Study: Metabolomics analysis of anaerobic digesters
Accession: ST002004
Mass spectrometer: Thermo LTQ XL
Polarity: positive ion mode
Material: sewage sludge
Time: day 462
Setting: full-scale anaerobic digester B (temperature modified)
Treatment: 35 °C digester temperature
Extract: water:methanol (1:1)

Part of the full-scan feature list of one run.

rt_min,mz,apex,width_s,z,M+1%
0.16,64.015,4.7e5,6,1,1
0.21,79.989,7.0e5,11,-,-
0.24,88.075,5.8e5,4,-,-
0.24,79.989,5.1e5,4,-,-
0.37,79.989,5.0e5,9,-,-
0.48,79.989,4.5e5,4,-,-
0.49,88.075,5.8e5,15,-,-
0.53,79.989,5.0e5,9,-,-
0.59,79.989,4.9e5,6,-,-
0.68,404.206,4.6e5,4,1,16
0.68,79.989,4.4e5,4,-,-
0.68,387.180,3.9e5,4,1,15
0.74,79.989,5.4e5,5,1,1
0.76,88.075,5.4e5,5,-,-
0.80,164.110,8.6e5,3,-,-
0.82,59.060,6.9e5,3,-,-
0.83,290.269,1.2e6,4,1,11
0.86,242.284,5.6e5,5,1,10
0.88,164.110,1.2e6,11,1,3
0.88,59.060,7.0e5,9,1,1
2.69,137.045,5.3e5,7,-,-
2.80,79.989,4.0e5,7,-,-
2.82,252.109,1.8e6,94,-,-
2.92,137.045,9.2e5,15,-,-
3.05,137.045,1.3e6,11,-,-
3.17,137.046,1.5e6,5,-,-
3.21,137.045,1.9e6,5,-,-
3.30,137.045,3.0e6,6,-,-
3.32,136.061,4.2e5,10,-,-
3.38,137.045,3.2e6,4,-,-
3.43,137.045,3.6e6,3,-,-
3.46,137.045,4.2e6,6,-,-
3.47,136.061,8.1e5,6,1,3
3.51,136.062,7.1e5,5,1,3
3.52,268.104,2.6e6,34,1,9
3.58,137.046,5.3e6,5,1,4
3.58,136.061,9.3e5,6,1,3
3.58,88.075,4.6e5,18,-,-
3.66,137.045,5.2e6,6,-,-
3.71,136.062,9.8e5,13,-,-
3.72,137.045,5.2e6,6,-,-
3.72,88.075,4.1e5,13,1,3
3.81,137.045,5.3e6,13,1,5
3.89,136.061,1.2e6,7,1,3
3.94,88.075,4.3e5,7,-,-
4.05,88.075,4.6e5,14,-,-
4.06,137.045,4.4e6,12,-,-
4.08,136.061,1.2e6,10,-,-
4.19,136.061,1.2e6,13,-,-
4.22,136.062,1.2e6,6,-,-
4.28,137.045,4.0e6,4,-,-
4.39,137.046,3.5e6,10,-,-
4.42,88.075,4.8e5,5,-,-
4.53,88.075,4.8e5,9,1,2
4.55,137.045,2.8e6,13,-,-
4.55,136.062,1.3e6,7,1,3
4.59,136.062,1.3e6,5,1,3
4.62,79.989,3.9e5,14,-,-
4.64,136.062,1.2e6,6,1,3
4.65,88.075,4.7e5,4,-,-
4.69,88.075,5.1e5,9,-,-
4.81,79.989,4.4e5,16,-,-
4.86,137.045,2.2e6,11,-,-
4.87,88.075,5.4e5,13,-,-
4.95,137.046,1.9e6,4,-,-
4.95,136.062,5.6e5,7,-,-
4.98,137.045,1.9e6,8,-,-
5.07,137.045,2.0e6,6,-,-
5.07,88.075,5.5e5,7,-,-
5.07,79.989,4.5e5,4,-,-
5.18,88.075,5.2e5,4,-,-
5.21,137.046,1.9e6,4,-,-
5.21,269.088,8.0e5,76,-,-
5.21,88.075,5.2e5,4,-,-
5.24,137.045,1.9e6,11,-,-
5.28,79.989,5.7e5,14,-,-
5.29,137.045,1.9e6,13,-,-
5.32,79.989,5.8e5,10,-,-
5.35,88.075,5.1e5,6,1,2
5.38,88.075,5.3e5,12,-,-
5.38,64.015,4.1e5,6,-,-
5.46,88.075,4.8e5,4,-,-
5.48,64.015,4.3e5,4,-,-
5.54,137.045,8.5e5,20,-,-
5.55,274.274,6.5e5,41,1,11
5.55,88.075,5.0e5,5,-,-
5.63,79.989,7.1e5,11,-,-
5.63,88.075,5.3e5,9,1,3
5.63,69.044,3.8e5,9,-,-
5.65,164.110,4.8e5,7,-,-
5.65,64.015,4.6e5,10,-,-
5.71,88.075,4.8e5,5,-,-
5.80,164.110,6.3e5,10,-,-
5.87,79.989,8.2e5,5,-,-
5.87,112.050,4.0e5,5,-,-
5.95,112.050,9.1e5,4,-,-
5.95,79.989,8.0e5,5,-,-
5.95,64.015,5.4e5,4,-,-
5.95,88.075,5.2e5,8,-,-
5.98,112.050,1.0e6,4,-,-
5.98,164.110,8.6e5,4,-,-
5.98,88.075,4.5e5,5,-,-
6.00,64.015,5.6e5,6,-,-
6.06,286.114,3.1e6,63,-,-
6.07,88.075,4.8e5,7,-,-
6.09,112.050,2.4e6,6,-,-
6.09,79.989,1.1e6,15,-,-
6.15,64.015,8.1e5,10,-,-
6.15,69.044,4.0e5,15,-,-
6.18,112.050,3.0e6,4,-,-
6.18,152.056,5.9e5,6,-,-
6.18,59.060,5.2e5,5,-,-
6.19,88.075,4.0e5,18,-,-
6.22,79.989,7.1e5,7,-,-
6.25,112.050,3.2e6,3,1,2
6.25,79.989,9.4e5,17,-,-
6.27,112.050,3.2e6,3,1,2
6.27,152.056,9.0e5,4,-,-
6.27,64.015,4.8e5,8,-,-
6.30,112.050,3.2e6,5,-,-
6.30,59.060,5.2e5,6,-,-
6.31,152.056,9.0e5,18,-,-
6.33,112.050,3.2e6,8,-,-
6.33,59.060,5.3e5,5,-,-
6.34,164.110,1.7e6,20,-,-
6.34,228.098,1.4e6,36,-,-
6.45,164.110,2.0e6,7,-,-
6.48,112.050,3.0e6,11,-,-
6.48,455.188,1.7e6,19,1,10
6.59,164.110,2.0e6,4,-,-
6.65,112.050,2.0e6,8,-,-
6.65,152.056,9.6e5,4,1,3
6.68,453.343,1.3e6,14,1,13
6.69,475.325,2.1e6,12,1,15
6.69,152.056,1.1e6,10,-,-
6.72,112.050,9.3e5,9,-,-
6.72,268.104,4.7e5,40,-,-
6.78,164.110,2.7e6,14,-,-
6.83,290.269,2.1e6,10,1,12
6.84,112.050,4.7e5,4,-,-
6.89,59.060,6.2e5,5,-,-
6.98,274.274,7.8e6,16,1,17
7.02,164.110,3.4e6,6,-,-
7.02,59.060,6.8e5,12,-,-
7.04,258.242,4.1e5,6,1,8
7.07,59.060,8.2e5,3,-,-
7.11,101.071,5.0e5,14,-,-
7.14,164.110,4.5e6,9,-,-
7.16,59.060,7.8e5,7,-,-
7.22,101.071,6.3e5,5,-,-
7.23,164.110,4.3e6,5,-,-
7.29,164.110,4.6e6,7,1,0
7.31,101.071,7.0e5,4,1,2
7.37,59.060,7.9e5,12,-,-
7.38,230.248,1.1e6,8,1,9
7.43,101.071,8.3e5,4,-,-
7.47,59.060,7.6e5,6,-,-
7.48,164.110,4.9e6,11,-,-
7.50,130.159,4.4e5,9,1,5
7.51,101.071,8.6e5,12,1,2
7.53,59.060,9.2e5,10,-,-
7.60,359.233,6.5e6,16,2,37
7.62,679.512,1.6e6,7,1,29
7.63,701.493,2.2e6,11,1,26
7.63,59.060,6.9e5,7,-,-
7.66,101.071,8.3e5,10,-,-
7.77,59.060,8.6e5,4,-,-
7.79,164.110,7.0e6,19,-,-
7.82,59.060,1.1e6,6,-,-
7.84,101.071,6.4e5,4,-,-
7.84,123.091,4.9e5,8,-,-
7.87,59.060,1.0e6,4,-,-
7.88,164.110,7.8e6,7,-,-
7.88,59.060,1.1e6,4,-,-
7.88,123.091,5.1e5,4,-,-
7.91,59.060,9.6e5,4,-,-
7.91,101.071,9.4e5,4,-,-
7.96,101.071,9.5e5,5,1,2
7.97,59.060,1.1e6,5,-,-
8.00,164.110,7.7e6,7,-,-
8.05,101.071,1.2e6,7,1,2
8.05,123.091,9.7e5,4,1,4
8.08,59.060,1.1e6,4,-,-
8.09,123.091,1.6e6,3,1,2
8.11,59.060,1.2e6,4,-,-
8.11,101.071,1.2e6,4,1,2
8.12,245.186,1.3e6,13,1,7
8.15,123.091,2.3e6,5,1,3
8.15,59.060,1.4e6,6,-,-
8.18,123.091,2.0e6,4,1,4
8.20,59.060,1.1e6,3,-,-
8.21,101.071,1.1e6,13,-,-
8.23,59.060,1.1e6,4,-,-
8.26,59.060,1.1e6,7,-,-
8.30,164.110,9.1e6,13,1,6
8.30,59.060,1.2e6,5,-,-
8.30,165.109,4.0e5,9,-,-
8.36,123.091,1.4e6,13,-,-
8.36,101.071,6.3e5,12,-,-
8.38,59.060,1.3e6,4,-,-
8.39,231.170,9.8e5,14,1,6
8.42,59.060,1.2e6,4,-,-
8.44,79.989,3.9e5,4,-,-
8.47,164.110,7.2e6,4,-,-
8.47,59.060,1.3e6,6,-,-
8.51,123.091,1.4e6,8,-,-
8.53,166.086,6.2e5,10,1,5
8.54,59.060,1.8e6,4,-,-
8.57,164.110,6.3e6,4,-,-
8.61,59.060,1.9e6,4,-,-
8.63,59.060,2.0e6,5,-,-
8.64,59.060,1.9e6,4,-,-
8.64,123.091,1.3e6,7,-,-
8.67,132.102,4.0e5,4,-,-
8.70,59.060,2.2e6,4,1,1
8.70,79.989,4.2e5,4,-,-
8.75,123.091,7.3e5,4,-,-
8.76,79.989,4.5e5,8,-,-
8.78,164.110,5.0e6,12,-,-
8.78,59.060,2.0e6,4,-,-
8.78,123.091,5.8e5,6,-,-
8.79,132.102,1.5e6,7,1,3
8.88,132.102,1.1e6,6,-,-
8.90,59.060,1.9e6,4,-,-
8.93,79.989,4.8e5,7,-,-
8.96,164.110,5.7e6,16,-,-
8.96,59.060,1.8e6,4,-,-
8.99,132.102,9.6e5,6,-,-
9.00,59.060,2.1e6,6,-,-
9.02,59.060,2.1e6,5,-,-
9.08,59.060,2.5e6,4,-,-
9.12,164.110,4.0e6,6,-,-
9.12,59.060,2.8e6,7,1,1
9.18,79.989,6.4e5,13,-,-
9.20,200.023,7.4e5,42,1,4
9.20,203.139,5.7e5,8,1,7
9.21,59.060,2.8e6,7,-,-
9.23,79.989,6.1e5,3,-,-
9.24,164.110,3.4e6,6,-,-
9.27,79.989,6.3e5,5,-,-
9.30,59.060,2.4e6,4,-,-
9.33,164.110,4.2e6,3,-,-
9.33,59.060,2.3e6,4,-,-
9.36,79.989,7.4e5,4,-,-
9.38,59.060,2.1e6,4,-,-
9.41,59.060,1.8e6,5,-,-
9.41,79.989,6.2e5,6,-,-
9.45,164.110,5.3e6,10,-,-
9.48,59.060,1.6e6,4,-,-
9.50,200.023,7.0e5,20,-,-
9.50,79.989,6.5e5,12,-,-
9.53,164.110,5.9e6,3,-,-
9.53,59.060,1.5e6,4,-,-
9.55,203.139,4.0e5,10,-,-
9.63,59.060,1.3e6,7,-,-
9.69,79.989,6.3e5,4,-,-
9.73,324.070,1.4e6,41,-,-
9.73,79.989,7.1e5,5,-,-
9.73,64.015,3.9e5,9,-,-
9.78,59.060,1.0e6,5,-,-
9.78,165.113,4.8e5,24,-,-
9.79,164.110,9.2e6,24,1,0
9.79,118.086,1.2e6,7,1,2
9.79,344.167,1.2e6,5,1,7
9.82,59.060,1.1e6,5,-,-
9.93,303.068,2.5e7,19,1,8
9.93,320.094,1.1e7,19,1,7
9.93,622.155,5.4e5,13,-,-
9.98,164.110,4.7e6,5,-,-
10.07,59.060,8.0e5,4,1,2
10.09,118.086,7.4e5,6,1,3
10.10,59.060,9.3e5,9,1,1
10.12,164.110,8.1e6,8,-,-
10.13,286.114,9.1e6,69,1,7
10.19,165.109,3.9e5,11,1,5
10.22,118.086,6.0e5,9,-,-
10.23,164.110,1.1e7,15,1,5
10.23,344.167,1.9e6,14,-,-
10.23,59.060,1.1e6,7,-,-
10.23,165.109,4.7e5,9,1,4
10.23,79.989,4.3e5,8,-,-
10.29,200.023,4.3e5,14,-,-
10.34,324.070,1.7e6,14,1,5
10.34,79.989,4.5e5,9,-,-
10.35,64.015,7.9e5,3,-,-
10.37,59.060,9.3e5,4,-,-
10.38,104.992,5.1e5,4,-,-
10.40,164.110,3.7e6,4,-,-
10.40,64.015,2.2e6,4,1,3
10.40,277.062,7.8e5,4,1,5
10.43,239.106,1.0e7,10,1,8
10.43,308.096,7.0e6,8,-,-
10.43,64.015,4.9e6,4,1,1
10.43,186.995,1.8e6,3,-,-
10.44,104.992,1.1e7,3,-,-
10.44,165.013,7.9e5,3,-,-
10.45,64.015,8.0e6,5,-,-
10.48,104.992,3.3e7,8,-,-
10.48,261.088,6.2e6,11,1,5
10.50,186.995,1.8e7,4,-,-
10.50,64.015,9.0e6,3,-,-
10.50,283.070,2.9e6,9,1,5
10.50,365.073,1.0e6,8,1,11
10.53,64.015,1.1e7,5,-,-
10.56,186.995,2.0e7,3,-,-
10.59,104.992,3.9e7,3,1,2
10.59,64.015,1.2e7,3,-,-
10.59,165.013,3.6e6,11,-,-
10.61,104.992,4.4e7,3,1,2
10.63,64.015,1.1e7,5,-,-
10.63,146.018,4.8e5,15,-,-
10.64,104.992,4.4e7,9,1,2
10.64,187.998,8.7e5,13,1,14
10.69,64.015,1.1e7,5,-,-
10.69,165.013,3.8e6,10,-,-
10.69,433.005,2.6e6,24,-,-
10.69,597.010,4.0e5,23,-,-
10.73,186.995,2.8e7,11,1,3
10.73,268.998,1.9e7,37,1,4
10.73,64.016,1.0e7,3,1,2
10.73,351.001,5.4e6,35,-,-
10.73,515.007,9.5e5,25,-,-
10.74,146.018,5.2e5,29,-,-
10.76,104.990,4.1e5,13,-,-
10.79,104.992,4.3e7,7,-,-
10.79,186.995,2.4e7,15,-,-
10.79,64.015,9.1e6,3,-,-
10.82,64.015,1.0e7,3,-,-
10.83,165.013,3.2e6,27,-,-
10.86,64.015,1.1e7,3,-,-
10.89,104.992,3.9e7,5,-,-
10.89,64.015,9.8e6,3,-,-
10.95,104.992,3.0e7,3,-,-
10.98,104.992,3.6e7,7,-,-
10.98,64.015,8.9e6,4,-,-
11.02,64.015,9.9e6,10,-,-
11.03,104.992,3.0e7,6,-,-
11.08,64.015,9.3e6,4,-,-
11.11,64.015,8.2e6,3,-,-
11.15,64.015,8.5e6,4,-,-
11.15,164.110,9.5e5,11,-,-
11.16,104.107,1.2e6,3,-,-
11.16,120.966,5.5e5,13,-,-
11.21,64.015,8.7e6,6,-,-
11.22,164.110,1.2e6,4,1,4
11.27,120.966,8.7e5,6,-,-
11.28,104.992,2.1e7,3,-,-
11.28,104.107,2.5e6,3,1,3
11.31,64.015,7.6e6,7,-,-
11.32,104.992,2.1e7,13,-,-
11.34,104.107,2.4e6,10,-,-
11.37,79.989,4.7e5,11,-,-
11.38,165.013,1.9e6,11,-,-
11.40,64.015,6.2e6,3,-,-
11.42,120.966,1.5e6,8,-,-
11.44,104.992,1.6e7,5,-,-
11.44,64.015,7.3e6,5,-,-
11.44,330.078,1.3e6,77,-,-
11.47,104.107,1.8e6,4,-,-
11.47,120.966,1.7e6,3,-,-
11.50,186.995,6.6e6,3,-,-
11.50,64.015,6.2e6,3,-,-
11.50,104.107,2.0e6,10,-,-
11.51,79.989,7.8e5,9,-,-
11.53,104.992,1.5e7,7,-,-
11.54,64.015,6.8e6,4,-,-
11.56,59.060,5.7e5,29,-,-
11.57,104.992,1.4e7,8,-,-
11.57,64.015,5.8e6,4,-,-
11.58,120.966,1.9e6,9,-,-
11.61,64.015,5.8e6,6,-,-
11.61,104.107,1.1e6,10,-,-
11.63,79.989,1.0e6,9,-,-
11.64,309.099,4.1e5,94,-,-
11.66,59.060,5.4e5,3,-,-
11.67,64.015,6.3e6,4,-,-
11.67,120.966,2.2e6,8,1,1
11.67,324.069,2.1e6,101,1,5
11.67,164.110,1.7e6,4,-,-
11.67,202.969,9.1e5,38,-,-
11.67,59.060,6.1e5,6,-,-
11.67,284.972,4.9e5,41,-,-
11.69,104.992,1.2e7,9,-,-
11.69,64.015,4.2e6,4,-,-
11.70,104.107,5.6e5,4,-,-
11.72,165.013,7.7e5,12,-,-
11.75,104.992,8.6e6,4,-,-
11.75,64.015,5.1e6,6,-,-
11.77,186.995,3.5e6,20,-,-
11.77,79.989,1.2e6,6,-,-
11.79,64.015,5.1e6,4,-,-
11.79,120.966,2.2e6,5,-,-
11.86,104.992,7.8e6,11,-,-
11.86,64.015,4.9e6,9,-,-
11.88,164.110,1.7e6,4,-,-
11.88,59.060,6.5e5,12,-,-
11.89,120.966,2.1e6,24,-,-
11.92,120.966,1.9e6,4,-,-
11.95,79.989,1.1e6,11,-,-
11.98,64.015,3.9e6,4,-,-
